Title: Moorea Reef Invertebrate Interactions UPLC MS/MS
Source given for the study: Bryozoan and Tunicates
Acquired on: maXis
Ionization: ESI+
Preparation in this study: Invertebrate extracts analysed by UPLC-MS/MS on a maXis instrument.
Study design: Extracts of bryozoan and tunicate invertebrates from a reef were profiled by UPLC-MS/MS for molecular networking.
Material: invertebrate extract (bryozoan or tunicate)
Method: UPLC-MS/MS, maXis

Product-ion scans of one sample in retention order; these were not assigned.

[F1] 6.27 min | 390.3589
125.0038: 25%
166.1062: 22%
232.9632: 21%
298.1873: 21%
298.3055: 100%
299.3130: 24%
326.3326: 21%
342.3326: 28%
343.3390: 31%
390.3566: 35%

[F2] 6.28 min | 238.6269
116.0098: 32%
136.9309: 100%
155.0732: 23%
170.0099: 22%
172.9608: 26%
184.9645: 27%
195.0306: 23%
211.9309: 22%
218.9429: 26%
236.9539: 27%

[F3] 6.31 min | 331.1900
71.9852: 25%
120.0853: 30%
135.8289: 30%
136.9314: 27%
229.1146: 25%
235.9263: 26%
268.3009: 100%
291.8842: 27%
298.2903: 26%
310.3258: 34%

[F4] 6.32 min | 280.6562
104.1105: 47%
112.9878: 39%
118.9184: 32%
136.9348: 38%
149.0229: 57%
154.9407: 72%
172.9502: 48%
184.0728: 100%
185.0781: 43%
228.9853: 43%

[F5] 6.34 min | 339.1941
94.0715: 38%
135.0051: 42%
173.0890: 40%
174.1897: 38%
180.9961: 41%
192.8866: 37%
198.2128: 39%
230.2487: 100%
245.0745: 47%
313.1985: 38%

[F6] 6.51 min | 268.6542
54.0698: 43%
109.0981: 40%
118.9200: 68%
121.1032: 52%
136.9302: 100%
156.9414: 41%
172.9557: 48%
176.9677: 46%
228.0473: 46%
240.0264: 43%

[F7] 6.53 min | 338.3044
95.0870: 82%
131.0048: 96%
149.0231: 87%
185.0862: 100%
224.1205: 76%
247.0776: 79%
249.0982: 79%
255.0602: 84%
266.0751: 90%
287.0621: 76%

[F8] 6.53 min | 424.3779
109.0959: 19%
112.9984: 17%
129.0747: 15%
215.0988: 18%
221.0493: 15%
277.1739: 16%
291.2152: 18%
354.1658: 16%
358.3478: 16%
424.3743: 100%

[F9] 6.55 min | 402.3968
102.0903: 9%
270.2722: 9%
277.1841: 9%
296.3236: 8%
340.3562: 100%
341.3568: 14%
342.3626: 17%
384.3816: 15%
385.3946: 12%
402.3933: 62%

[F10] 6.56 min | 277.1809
105.0643: 35%
106.0697: 44%
116.9329: 60%
136.9289: 100%
149.0231: 100%
152.9568: 35%
180.0956: 38%
198.9613: 43%
216.9406: 41%
248.9289: 36%

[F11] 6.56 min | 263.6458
97.0306: 60%
118.9170: 60%
136.9311: 100%
147.1185: 46%
172.9493: 42%
176.0534: 52%
184.0728: 46%
193.9629: 59%
198.9557: 44%
227.0512: 76%

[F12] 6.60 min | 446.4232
93.0691: 29%
146.1140: 58%
190.9716: 32%
284.2929: 49%
340.3511: 38%
365.1430: 31%
384.3817: 64%
385.3833: 42%
437.1776: 33%
446.4228: 100%
